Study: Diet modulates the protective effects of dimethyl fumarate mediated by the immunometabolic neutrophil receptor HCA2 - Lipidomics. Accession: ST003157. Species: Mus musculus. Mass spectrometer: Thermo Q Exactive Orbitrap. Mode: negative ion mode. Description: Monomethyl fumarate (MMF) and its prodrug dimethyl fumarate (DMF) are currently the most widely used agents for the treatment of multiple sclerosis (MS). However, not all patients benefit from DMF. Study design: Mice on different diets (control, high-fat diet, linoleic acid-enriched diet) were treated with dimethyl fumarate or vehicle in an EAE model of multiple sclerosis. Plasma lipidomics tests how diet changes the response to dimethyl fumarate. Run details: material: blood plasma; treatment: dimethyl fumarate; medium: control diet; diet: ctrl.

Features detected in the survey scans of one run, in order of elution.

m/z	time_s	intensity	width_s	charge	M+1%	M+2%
670.732	1893	5.3e4	8	-	-	-
910.772	1893	4.0e4	213	-	-	-
715.460	1915	9.4e4	32	1	29	-
428.070	1915	8.0e4	32	-	-	-
733.463	1915	7.5e4	71	-	-	-
771.523	1915	7.1e4	30	-	-	-
734.458	1915	6.5e4	35	-	-	-
659.398	1915	6.3e4	54	-	-	-
694.400	1915	5.5e4	20	1	41	-
668.365	1915	5.1e4	53	-	-	-
728.473	1915	4.7e4	118	-	-	-
672.411	1915	4.2e4	35	2	43	-
750.462	1915	3.9e4	63	-	-	-
872.616	1915	3.9e4	17	-	-	-
774.797	1916	3.9e4	238	-	-	-
656.716	1920	3.9e4	18	-	-	-
569.855	1921	4.0e4	17	-	-	-
571.850	1923	1.6e5	17	1	20	-
557.834	1923	1.3e5	17	-	-	-
434.857	1923	7.9e4	24	-	-	-
670.731	1923	6.0e4	17	-	-	-
684.747	1923	5.1e4	22	1	27	-
551.785	1923	5.0e4	22	-	-	-
722.431	1923	4.2e4	172	-	-	-
687.760	1924	3.9e4	12	-	-	-
793.840	1925	3.6e4	40	-	-	-
575.864	1927	4.5e4	495	-	-	-
1065.812	1974	4.9e4	152	-	-	-
770.520	1995	1.1e5	48	-	-	-
788.522	1995	7.3e4	63	-	-	-
488.829	1995	4.5e4	76	-	-	-
756.541	1995	4.5e4	16	1	60	-
784.572	1995	4.0e4	43	-	-	-
638.822	1996	5.2e4	121	-	-	-
765.876	2016	4.8e4	37	-	-	-
888.598	2019	3.7e4	15	-	-	-
581.871	2043	4.8e4	20	-	-	-
998.821	2059	3.7e4	16	-	-	-
1011.843	2062	3.7e4	101	-	-	-
861.828	2071	4.0e4	45	-	-	-
507.876	2071	3.9e4	89	-	-	-
793.839	2071	3.8e4	51	-	-	-
761.494	2072	5.5e4	68	-	-	-
380.921	2072	4.5e4	7	-	-	-
521.892	2080	3.7e4	136	-	-	-
706.809	2105	4.1e4	334	-	-	-
711.840	2126	6.6e4	547	-	-	-
571.850	2131	2.0e5	20	1	19	-
585.866	2131	1.2e5	13	-	-	-
553.840	2131	6.6e4	7	-	-	-
483.797	2131	6.1e4	20	-	-	-
528.816	2131	3.7e4	32	-	-	-
700.478	2136	8.8e4	385	-	-	-
728.509	2136	6.9e4	41	1	45	-
502.845	2136	4.4e4	55	-	-	-
678.394	2138	9.5e4	174	-	-	-
380.885	2138	3.9e4	34	-	-	-
861.828	2139	3.9e4	19	-	-	-
556.816	2143	4.1e4	40	-	-	-
718.480	2143	4.0e4	25	1	46	-
692.792	2143	3.6e4	31	-	-	-
676.397	2144	3.0e5	117	1	40	-
686.426	2144	2.7e5	457	1	50	14
704.428	2144	2.2e5	73	1	39	35
714.457	2144	2.1e5	438	-	-	-
648.366	2144	2.0e5	25	1	43	36
352.854	2144	2.0e5	36	-	-	-
658.394	2144	1.6e5	269	-	-	-
366.869	2144	1.6e5	20	-	-	-
732.460	2144	1.5e5	88	-	-	-
742.489	2144	1.5e5	457	1	45	16
420.841	2144	1.3e5	129	-	-	-
438.099	2144	9.4e4	559	1	25	-
760.491	2144	9.4e4	88	-	-	-
670.731	2144	9.0e4	20	1	23	-
567.855	2144	8.6e4	27	-	-	-
666.368	2144	8.4e4	25	1	41	-
700.442	2144	7.5e4	61	1	44	-
798.551	2144	7.3e4	269	-	-	-
684.747	2144	6.6e4	20	-	-	-
672.446	2144	6.3e4	29	1	44	-
826.583	2144	6.2e4	44	1	52	-
762.489	2144	5.6e4	27	1	35	-
624.804	2144	5.6e4	140	-	-	-
569.854	2144	5.5e4	19	-	-	-
816.553	2144	5.4e4	108	-	-	-
679.397	2144	5.2e4	32	-	-	-
638.337	2144	4.9e4	71	1	51	62
701.481	2144	4.8e4	27	-	-	-
673.744	2144	4.8e4	29	-	-	-
844.585	2144	4.7e4	33	1	58	42
854.614	2144	4.7e4	108	-	-	-
789.525	2144	4.5e4	23	-	-	-
570.833	2144	4.4e4	114	-	-	-
553.804	2144	4.2e4	25	-	-	-
690.413	2144	3.8e4	24	-	-	-
662.418	2146	3.7e4	21	-	-	-
690.449	2147	5.5e4	85	-	-	-
503.882	2200	4.4e4	5	-	-	-
820.893	2201	1.2e5	13	-	-	-
